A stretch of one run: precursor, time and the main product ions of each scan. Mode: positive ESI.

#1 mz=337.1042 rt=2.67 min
84.0809 5
101.0735 5
109.0108 3
142.1216 13
148.1136 4
152.9904 7
176.1093 8
178.0570 2
191.0396 3
202.1643 2
205.0778 5
206.0972 3
212.9752 3
218.0476 4
223.1044 2
225.8905 3
234.0417 2
238.9583 2
244.0916 4
254.1133 3
281.0839 5
289.0341 3
295.1927 3
296.0786 2
297.0261 8
308.0294 2
309.1022 2
313.1989 3
314.0701 4
314.1759 3
316.1914 4
332.8372 5
333.0847 2
335.1988 3
337.1045 100

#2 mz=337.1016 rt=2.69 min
84.0756 4
93.0677 5
109.0304 3
110.0678 3
120.0801 5
129.0994 4
134.8534 3
142.1196 2
143.1116 3
149.0491 3
151.1109 3
157.0527 2
171.0505 4
176.1093 12
187.1131 2
195.0106 2
209.0043 4
210.9593 4
214.1149 10
218.0319 3
235.0004 3
242.1315 5
255.1496 3
260.9669 3
276.1288 3
290.9208 4
301.0579 2
311.8428 5
314.0780 4
315.0840 4
316.0839 3
318.1207 2
318.1691 3
331.2066 3
335.1345 4
337.1054 100

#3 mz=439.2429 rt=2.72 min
102.9017 5
118.9232 6
119.0501 18
129.1376 6
146.1713 5
147.0434 100
148.0436 8
172.1301 4
186.0833 4
201.0110 4
203.1233 4
204.1022 72
205.1045 7
206.1040 5
221.1277 7
222.1402 3
263.0705 4
265.0456 4
265.0862 6
268.9083 4
274.1904 13
275.1481 5
275.1728 29
277.1180 4
278.9761 3
292.0655 6
292.2045 90
323.0847 5
347.1592 6
357.2383 4
378.9317 4
409.3518 5
412.0165 4
421.0525 4
421.2201 6
439.2407 35

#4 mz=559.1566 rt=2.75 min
113.0519 10
162.0553 100
163.0755 10
190.0383 24
191.0531 11
201.1377 9
204.0888 10
208.0610 51
209.0695 13
260.0070 9
274.9807 9
316.0784 18
317.1007 9
334.0974 23
335.0754 8
352.0991 16
353.0999 8
374.2193 8
379.0709 10
379.3584 10
399.1706 11
409.5004 9
424.7407 11
429.0848 10
441.0489 16
451.4364 12
455.1344 12
461.0988 11
466.9912 10
477.0368 14
477.8384 8
485.0639 9
488.0473 9
502.3721 8
556.1060 9
556.1407 10

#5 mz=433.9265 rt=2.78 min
86.0945 20
110.0670 8
115.0047 5
118.0671 7
119.0486 12
136.0771 7
147.0443 100
156.0911 9
167.1028 8
183.1602 6
186.0846 5
189.1367 6
194.1147 6
203.1168 8
204.1033 78
211.1282 5
221.1208 6
229.0816 6
235.0702 5
235.9767 6
238.1376 6
241.0776 6
256.1451 6
265.9752 5
275.0802 6
275.1860 18
292.2046 29
293.9064 6
363.2456 7
378.6820 7
381.0406 6
389.2196 6
396.2271 9
405.0552 6
413.8647 6
429.2275 6

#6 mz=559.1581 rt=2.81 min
109.0253 7
118.0835 22
127.0391 6
129.0993 12
140.0673 9
145.0461 14
162.0552 100
190.0510 18
208.0576 39
210.0418 6
211.1516 9
226.1249 6
229.0957 7
242.0843 7
275.0086 6
281.0420 8
281.1480 7
298.9479 7
301.0889 6
305.1028 7
326.0902 6
334.0909 11
345.2056 7
352.1019 12
353.1076 9
360.6689 7
368.0534 6
377.1570 6
426.0317 7
465.2110 10
468.0800 9
473.0381 7
482.1950 7
484.0007 8
495.5127 7
497.4279 8

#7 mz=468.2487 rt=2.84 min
145.0289 16
146.0362 7
147.0079 4
147.0441 26
148.0464 5
149.0517 5
157.1015 4
177.0549 39
204.1006 16
221.1372 5
225.1184 5
233.1254 4
234.1141 25
242.9905 4
248.1047 4
261.1189 4
264.0000 5
265.9723 4
275.1655 5
289.0421 5
292.2059 16
305.1966 7
309.1292 5
318.1886 5
322.2066 23
323.1470 5
323.2163 9
327.1262 6
373.6882 5
378.2957 7
384.6593 7
414.4215 5
416.1683 4
435.1108 4
452.2111 5
468.2528 100

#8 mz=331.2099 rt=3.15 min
84.0430 2
84.9597 3
99.9885 2
135.0573 2
137.0856 2
149.0618 15
151.1093 2
169.0938 2
189.0601 3
190.9544 2
191.0637 3
191.9971 2
197.0301 2
202.1832 3
264.9740 3
266.0666 2
266.9001 2
268.9582 2
274.0541 2
275.1501 2
277.1313 2
278.0231 2
278.1021 2
283.9578 2
305.0354 2
309.0583 3
310.1675 3
312.9982 3
317.1808 2
318.1377 2
321.1018 2
326.9355 3
327.1040 2
329.0865 4
329.1943 11
331.2089 100

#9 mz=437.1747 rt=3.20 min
86.1004 11
98.9851 9
119.0518 10
144.0776 9
155.0074 9
156.9983 8
160.9996 9
183.1127 9
185.0551 8
188.9281 10
236.0418 9
261.0573 11
262.8907 9
304.0459 9
305.9341 8
317.0663 8
319.1063 13
326.8938 9
331.2180 14
332.9323 8
335.9402 8
348.0836 15
348.9852 8
351.6963 8
356.0903 12
360.0125 10
366.1025 9
367.0960 10
378.1047 54
379.1003 38
391.4175 8
403.1203 9
417.7188 9
420.1450 33
425.9951 9
437.1743 100

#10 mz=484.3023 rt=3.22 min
113.9624 8
132.1035 13
147.0398 8
156.0729 11
167.0777 9
181.1729 13
187.0794 12
195.1091 8
213.1306 11
227.1468 8
237.9558 10
246.1107 9
264.1403 11
272.1573 12
287.7010 10
287.9871 9
311.0701 9
311.2047 12
312.9772 11
323.1226 10
327.0792 12
331.1027 8
343.3533 8
360.2179 9
370.2322 12
383.0034 9
400.9911 10
423.0063 13
433.0213 10
438.3029 10
445.2524 8
446.5423 10
467.8060 11
480.7604 10
482.2977 12
484.3046 100

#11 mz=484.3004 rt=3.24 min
86.0973 9
110.0735 12
115.0540 11
123.0109 12
139.0407 12
171.0607 8
195.1043 9
213.9219 8
216.1006 8
237.0844 9
241.1152 8
256.9229 11
290.3466 9
292.1562 8
306.2714 10
308.0845 9
319.1439 12
321.6915 11
322.9309 8
341.2384 9
342.0486 13
353.2391 8
355.2077 13
355.9502 8
356.2180 9
369.7145 9
374.8878 12
420.2879 19
427.2246 17
431.1369 11
436.9868 14
441.1272 11
441.3060 13
479.7665 13
482.2971 16
484.3020 100

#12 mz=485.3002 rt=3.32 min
86.0979 68
102.0516 25
120.0834 31
126.0553 39
156.0765 59
159.0844 29
160.9912 26
167.1167 38
184.1057 27
186.9984 26
195.1064 29
216.1302 28
229.1516 26
239.0119 24
256.0592 35
298.9968 28
305.0815 22
312.9179 24
318.0280 22
321.7031 29
322.2004 23
352.1889 24
354.1743 27
402.1951 23
404.2487 32
404.4333 37
420.2850 71
422.3008 28
423.9437 25
428.0247 25
438.3017 32
439.2339 29
442.0317 36
466.2947 40
478.9917 23
485.3072 100

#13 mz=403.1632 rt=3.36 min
136.0696 4
136.9344 4
141.0877 4
151.9614 4
166.0966 3
183.9943 4
185.0763 4
192.0887 3
197.1134 4
216.1397 3
264.1926 4
285.0514 3
286.9352 4
288.2070 4
303.0930 3
304.0598 5
309.8915 4
324.9983 4
331.1945 4
333.0081 3
342.1069 3
357.0490 4
357.1273 3
358.1175 3
359.2627 3
360.8515 4
364.2427 7
364.8531 3
365.0761 4
365.3181 4
378.0052 4
385.6570 3
391.7956 4
394.2020 4
401.2462 4
403.1609 100

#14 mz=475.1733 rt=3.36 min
98.9864 8
121.1079 13
142.9368 7
153.0770 8
161.0553 9
173.1177 10
175.1107 7
195.0985 7
197.0472 11
234.0200 13
236.1053 9
239.1193 8
242.0552 13
254.0890 11
261.0804 7
271.1440 16
272.1514 15
284.1330 7
293.2045 12
294.2205 11
299.1387 100
300.1375 40
301.1102 10
301.1353 9
324.0769 7
331.2119 10
351.8853 11
376.9919 7
388.0266 7
407.1624 10
427.9875 8
440.2477 8
450.3682 7
451.1552 11
452.6994 8
475.1786 19

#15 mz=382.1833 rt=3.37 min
86.0945 4
89.1090 5
119.0489 4
120.0541 5
126.0573 6
147.0457 100
147.1472 3
148.0494 10
183.1454 5
192.0974 9
195.1289 5
204.0215 4
220.0266 6
235.1452 69
236.1434 8
237.0636 6
237.1435 5
243.1796 4
244.0057 6
245.0806 4
249.0778 4
262.1202 4
313.1988 6
317.1124 4
321.1052 4
327.0688 4
327.1764 4
331.2135 4
334.1539 4
336.8550 4
356.1842 5
358.0289 4
361.2265 5
376.0042 4
379.2135 6
382.1852 14

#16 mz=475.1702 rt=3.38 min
76.0001 5
86.0952 5
97.0255 4
110.0710 8
129.0954 5
130.0833 5
147.1191 7
170.0603 7
194.1020 5
201.0022 5
212.1343 20
212.9087 5
223.0936 5
224.0975 7
257.1288 7
271.1432 10
273.1802 4
281.0932 4
281.1295 5
293.1206 8
299.1404 100
300.1393 29
304.9661 7
317.0688 5
348.1625 4
356.1128 7
388.9866 6
392.0611 5
396.1407 8
430.9398 5
431.1375 5
435.1009 4
455.2791 4
457.3202 6
468.3426 5
475.1665 32

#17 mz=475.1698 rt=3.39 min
97.9689 9
99.9885 9
130.0858 8
136.0752 8
137.0548 7
145.0317 9
148.0469 7
156.0485 9
170.9616 9
181.0871 8
207.0065 12
212.1381 8
240.0914 8
256.1059 12
271.1409 29
275.1891 8
277.1471 8
283.1973 8
299.1388 100
300.1380 26
300.1654 10
300.8984 8
301.1212 9
307.1877 7
327.0909 10
340.0309 8
342.9844 7
354.1446 10
387.0349 9
394.1050 8
400.2390 7
417.1118 11
421.0263 8
428.3421 12
456.2119 9
475.1725 37

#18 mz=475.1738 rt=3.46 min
121.9929 7
140.0722 5
156.0760 5
159.1130 6
167.0010 5
179.0187 5
187.0716 6
203.1404 7
215.0214 5
225.1000 5
227.1310 9
234.9889 5
240.1273 9
244.0668 5
263.1615 5
271.0177 6
271.1580 5
294.1710 5
297.1198 5
299.1410 100
300.1401 31
303.0247 5
313.2103 5
329.0583 5
352.9468 8
369.2153 8
376.9090 5
392.2697 5
426.1467 7
427.0844 5
430.1548 5
435.0502 6
452.3212 7
465.4254 5
471.9838 6
475.1713 46

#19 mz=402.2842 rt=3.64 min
85.0274 8
85.0638 6
99.0682 10
115.9564 15
124.0387 8
139.0749 6
145.0528 10
150.8941 8
164.1348 7
181.1568 21
186.0103 9
188.0666 7
197.1539 8
215.0192 10
222.9422 9
232.0990 7
234.0725 8
244.0901 9
253.0749 7
254.1423 8
256.9153 10
295.0986 9
301.1897 7
321.0713 7
331.1611 8
339.2022 8
372.0797 8
374.0733 9
378.0099 11
381.0077 10
383.1416 7
384.9968 8
387.2358 12
391.1537 9
400.2888 12
402.2847 100

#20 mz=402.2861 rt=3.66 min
83.0834 4
86.0989 6
116.9947 4
121.0984 7
124.1306 5
126.0556 4
130.0902 4
154.8831 4
163.1496 17
164.1522 4
173.1201 3
177.0154 3
197.1473 3
199.1564 4
240.0135 3
244.9308 4
255.0454 4
265.7124 5
320.0650 7
321.0462 4
325.2023 3
333.8866 3
341.2397 4
346.6531 4
351.1089 5
352.7890 4
353.1530 3
356.1159 5
386.6524 4
390.0020 3
391.2001 5
395.1287 4
400.0715 4
400.1231 4
400.2698 4
402.2856 100

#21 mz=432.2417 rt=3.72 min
111.1033 5
120.0450 5
132.0082 5
135.0802 7
194.1198 8
210.0976 5
230.1598 5
240.1087 7
243.1146 5
244.1333 5
256.1029 6
258.1125 11
277.0073 5
286.1089 6
287.0546 15
288.0666 5
293.2088 12
304.1220 22
305.1292 5
306.1595 5
309.2306 5
311.2204 6
321.9358 7
333.1550 5
344.9863 5
396.2232 8
402.9985 5
409.1419 6
414.1350 6
414.2321 28
415.2130 7
416.2156 6
416.2419 8
429.7656 6
430.2374 6
432.2401 100

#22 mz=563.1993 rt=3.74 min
159.0261 7
177.0528 7
190.9531 7
191.1049 10
209.1337 11
234.8806 9
237.9689 7
252.0736 7
285.0661 14
295.1120 11
295.2127 7
295.9550 8
302.0946 8
331.1416 8
342.9500 8
345.1958 7
358.1196 8
360.1349 7
361.1865 7
365.1796 7
368.0545 8
384.9128 7
387.1017 7
387.1679 100
394.8373 7
436.9191 7
447.1162 7
456.6695 7
464.2790 7
464.3257 8
477.2776 7
499.8824 7
551.1718 10
552.9731 8
560.3423 8
563.1951 20

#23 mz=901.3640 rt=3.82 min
177.0442 10
190.0480 11
302.0324 6
315.1667 7
343.0669 6
370.2487 6
415.2226 6
454.8099 7
457.1693 7
480.1194 8
502.2227 8
511.2773 7
526.1323 8
528.1661 6
566.2146 6
569.2267 6
579.0563 6
595.2272 7
601.1926 7
638.5499 8
640.8564 6
643.7805 6
698.8394 6
735.2713 7
746.3990 6
777.6571 7
801.2418 6
805.5383 7
816.9028 6
845.9645 6
886.3196 6
897.5765 6
897.6459 6
898.3076 7
899.3572 16
901.3659 100

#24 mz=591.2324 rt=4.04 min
126.0450 6
138.0261 5
149.1375 5
172.9420 6
179.8164 6
192.1106 5
203.1046 9
204.0819 12
207.0615 5
225.1310 5
236.1176 5
257.1502 7
262.1144 6
287.1375 6
309.1227 6
322.7633 7
343.1641 13
363.1066 7
369.7354 6
371.1400 18
372.1534 7
373.1316 6
415.1458 7
415.2006 100
416.2059 27
462.1690 6
465.2324 8
485.9796 6
492.2253 5
505.1706 6
516.1051 7
528.1548 5
543.6932 8
588.2892 7
589.2982 7
591.2298 33

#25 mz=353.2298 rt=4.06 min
96.0898 9
99.0737 8
136.1189 10
152.9865 8
155.0682 7
156.0785 10
159.1193 8
165.0939 10
171.1107 9
177.0277 11
191.8087 10
207.9525 8
217.0008 8
221.1128 8
223.1320 9
231.1277 8
233.0704 9
241.1545 9
242.1515 7
246.1761 9
250.9424 10
254.0804 10
254.1617 8
266.9145 9
282.1435 7
288.9293 8
293.9342 12
298.1541 9
306.0498 9
308.9053 10
319.2464 9
325.1131 9
351.0439 11
351.1755 13
351.2087 14
353.2267 100

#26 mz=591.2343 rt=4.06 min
89.0617 3
138.0549 6
186.0798 4
199.1482 7
204.0897 6
213.0096 4
217.0297 4
227.0913 4
247.1610 4
255.1369 4
258.1311 4
275.1274 5
285.2606 4
300.1610 4
328.1468 4
343.1730 12
371.1481 9
372.1467 6
399.2684 4
415.1025 3
415.2021 100
416.2059 26
416.3370 4
453.9933 4
456.3595 4
461.0801 4
465.2173 4
512.2510 4
517.1904 3
525.5558 4
525.6352 4
552.9768 4
565.7786 4
566.7000 6
589.3037 6
591.2313 35

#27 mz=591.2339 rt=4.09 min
85.0870 4
114.0531 4
189.1304 3
201.1650 4
204.0845 7
231.0843 3
254.1570 3
287.0798 5
287.1026 5
291.1243 4
299.1304 6
321.2232 4
323.9367 4
339.1098 3
341.1224 4
343.1675 13
353.8735 5
355.2610 6
371.1445 7
372.1426 8
382.9421 3
415.1590 7
415.1995 100
415.9672 6
416.2107 22
427.1066 4
432.0962 5
464.2153 6
465.2195 5
467.2545 3
477.1797 4
478.9824 3
588.2639 5
589.2672 6
589.3067 5
591.2276 29

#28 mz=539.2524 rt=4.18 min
85.0278 4
130.0541 4
151.1126 4
204.9663 5
223.0630 6
277.0170 4
277.1876 4
281.2019 5
342.1011 4
347.1837 6
347.2636 4
371.1694 5
391.0800 5
391.3810 4
393.1223 4
404.7836 5
428.7476 5
432.2900 5
438.3396 4
465.1703 4
472.2926 4
484.1868 4
486.2038 4
502.2275 34
502.6011 5
503.2537 9
504.2220 5
505.2528 4
507.5023 5
515.2483 4
520.2403 100
521.2474 27
522.2369 9
529.2251 4
537.2930 4
539.2537 63

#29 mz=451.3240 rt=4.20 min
80.0553 4
85.0636 7
95.0831 4
135.1204 6
136.1227 4
147.1175 6
149.1001 6
158.0815 13
173.1344 12
175.1100 4
175.1503 10
187.1649 5
197.9082 6
199.1437 4
201.1523 8
201.1656 8
202.1627 5
213.1664 9
215.1783 10
258.1921 4
277.0479 4
280.1891 9
293.2472 6
296.9525 4
307.2034 5
321.2994 5
324.1503 4
339.2669 11
340.2666 9
414.2393 5
414.2998 100
415.3077 45
416.3101 11
432.3099 39
433.3119 12
446.4924 4

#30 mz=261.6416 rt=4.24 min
127.0352 8
127.8639 11
134.1000 8
135.1191 7
143.0846 8
156.0903 8
157.1034 13
164.9668 10
175.1120 8
183.1140 7
186.0679 8
186.0860 12
187.0826 7
189.0507 12
195.0395 8
199.1488 9
200.1064 9
205.1055 9
207.0469 7
214.1211 19
216.1352 10
221.0576 9
223.1169 41
232.1221 65
233.9976 8
240.1090 8
241.1006 11
241.1297 100
242.1312 12
249.0755 8
250.1328 42
255.2201 9
260.1107 9

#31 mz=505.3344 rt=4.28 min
81.0710 2
86.0950 2
115.0497 2
121.0633 2
125.0953 2
129.1026 2
136.9222 2
140.9970 2
159.1176 2
169.1321 2
177.0172 2
188.1065 2
230.0514 2
266.2169 2
272.0977 2
293.2108 3
318.0890 2
320.9039 2
335.2318 3
344.1973 2
345.2071 3
362.1039 2
411.1600 2
423.8763 2
425.9838 3
429.1811 2
444.1705 2
449.9394 2
457.7044 2
458.0148 2
458.2130 2
471.3039 3
473.9401 2
484.1976 2
498.5727 3
505.3363 100

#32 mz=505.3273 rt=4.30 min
95.0846 59
116.0680 83
129.1027 89
131.0794 100
155.0580 52
169.1065 43
200.9702 98
210.1268 74
213.9976 57
219.0830 52
225.1555 39
255.1651 48
272.8918 54
296.9199 50
302.1107 72
303.1758 46
312.1115 43
336.1594 46
346.8275 46
357.1256 63
361.8691 72
365.9903 54
379.0159 43
381.1598 43
387.2199 59
394.2834 70
394.7167 50
417.0913 52
436.1455 57
436.4030 61
448.2675 61
462.4921 74
480.6587 85
484.2010 46
492.3693 63
503.3177 43

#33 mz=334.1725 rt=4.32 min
110.9735 38
147.0723 52
149.0605 31
152.0215 38
155.0087 62
160.0633 45
161.1308 38
171.0018 40
197.0563 40
204.1525 40
204.9453 52
209.9689 43
232.1824 62
237.1438 40
239.0959 52
246.1623 43
247.1388 33
255.1521 45
258.1509 45
272.8574 33
273.0219 34
280.9302 36
286.1024 57
310.0232 34
312.1662 55
314.2715 53
315.1691 52
315.2112 40
316.1584 53
316.6613 100
316.7334 72
320.0240 60
321.0845 43
325.6725 53
328.1808 34
332.0965 41

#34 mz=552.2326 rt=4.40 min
144.0895 9
177.0188 8
190.9508 22
245.9624 9
258.9135 10
264.0668 9
281.9468 10
299.0070 10
310.8984 10
315.9671 11
317.0352 10
335.1693 9
347.1514 11
349.0712 11
357.2762 10
399.1183 13
403.2242 9
413.0426 11
413.2379 58
414.2383 11
415.3707 9
427.1172 12
431.2436 26
432.2540 14
449.2582 17
461.1766 9
493.1951 32
494.1918 10
509.2008 9
511.2070 35
522.2350 9
529.1514 9
529.2100 100
530.2110 27
531.2221 28
531.3476 9

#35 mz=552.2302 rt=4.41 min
101.0290 5
121.1008 7
142.0873 7
142.9336 5
149.1269 5
161.0533 5
224.9982 5
237.1102 6
254.1437 5
348.0674 6
368.0739 5
395.2337 8
409.7090 6
413.2391 28
414.2427 8
431.2452 16
431.8704 7
437.1145 5
470.7828 5
486.0087 8
493.1887 14
499.8733 5
508.0089 5
511.2104 20
512.1930 10
512.2548 10
513.2258 5
525.2181 5
529.2144 100
530.2213 13
531.2061 12
539.2681 5
540.2892 7
540.6315 7
549.2545 5
550.3174 5

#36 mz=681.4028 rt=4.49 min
102.0696 44
120.0919 35
129.0997 100
133.0787 31
146.0601 95
165.1298 33
198.1864 59
217.1335 31
226.1797 60
246.1323 37
293.1530 51
310.1703 68
314.9846 40
333.0950 44
336.1470 63
336.1816 35
336.9248 35
337.1028 46
351.8018 41
372.0630 32
372.9305 33
401.1950 36
455.2309 74
461.7050 33
526.1938 33
529.2602 36
540.7687 46
587.2719 33
593.6324 38
601.6465 33
616.2700 35
639.2148 82
647.2968 53
650.5833 38
662.4265 32
676.9656 33

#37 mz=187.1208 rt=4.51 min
84.9594 9
99.0786 6
113.0972 14
116.0039 6
116.9935 10
126.0452 7
134.9686 10
137.9966 8
154.0226 7
155.9973 9
162.0042 9
170.9627 7
176.0189 9
177.0291 6
181.9478 6
187.1225 100

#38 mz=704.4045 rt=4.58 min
119.0793 4
129.0987 5
146.0565 7
149.0928 6
155.0813 6
218.1407 4
220.1716 3
222.1850 12
228.1019 5
245.1253 3
250.1740 4
257.1363 5
273.1235 11
274.1545 5
290.0903 3
290.1516 5
293.1462 5
297.2769 3
310.1757 15
311.1780 8
319.1205 4
321.1605 3
336.1507 9
337.1556 4
338.1720 5
355.2645 3
395.2263 3
410.2124 3
438.2258 3
447.2408 3
455.2293 16
456.2339 8
643.3000 3
644.0243 5
702.3871 9
704.4051 100

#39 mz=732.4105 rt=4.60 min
110.0695 4
115.0841 3
117.0546 2
146.0624 3
149.0983 3
156.0735 5
162.1102 2
165.0517 3
175.0491 3
201.0976 4
214.1008 3
228.0972 3
234.8196 3
257.1638 3
259.1083 3
282.1074 4
285.1355 3
304.1373 3
305.1134 3
372.1090 3
382.2451 3
425.1932 3
466.2137 8
476.7147 3
483.2269 3
569.3423 3
594.0507 3
631.6392 3
642.1597 3
651.2433 3
670.3273 4
687.3966 3
694.3629 3
729.9897 3
730.3947 11
732.4077 100

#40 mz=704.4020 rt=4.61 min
117.0614 3
118.0667 5
129.1014 4
146.0600 18
149.0991 4
155.0862 3
173.0936 3
183.0767 2
184.0796 3
189.1361 3
198.1828 2
222.1868 6
228.1034 7
245.1244 7
273.1269 3
274.1519 3
275.1442 2
285.1353 3
290.1486 10
292.1650 3
293.1456 3
304.1373 2
310.1756 21
319.1328 3
336.1559 7
367.1646 3
398.2101 3
410.2057 3
411.2075 2
455.2329 13
456.2161 3
466.2009 3
644.0116 4
702.2209 3
702.3977 10
704.4052 100

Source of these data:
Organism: Homo sapiens
Mass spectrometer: impact
Study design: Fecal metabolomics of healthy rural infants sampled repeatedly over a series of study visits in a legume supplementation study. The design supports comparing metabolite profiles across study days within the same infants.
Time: day 12
Extract: ethanol-water (9:1)
Clinical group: healthy
Material: feces
Method: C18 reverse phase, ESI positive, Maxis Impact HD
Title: Malawi Legume Study
Accession: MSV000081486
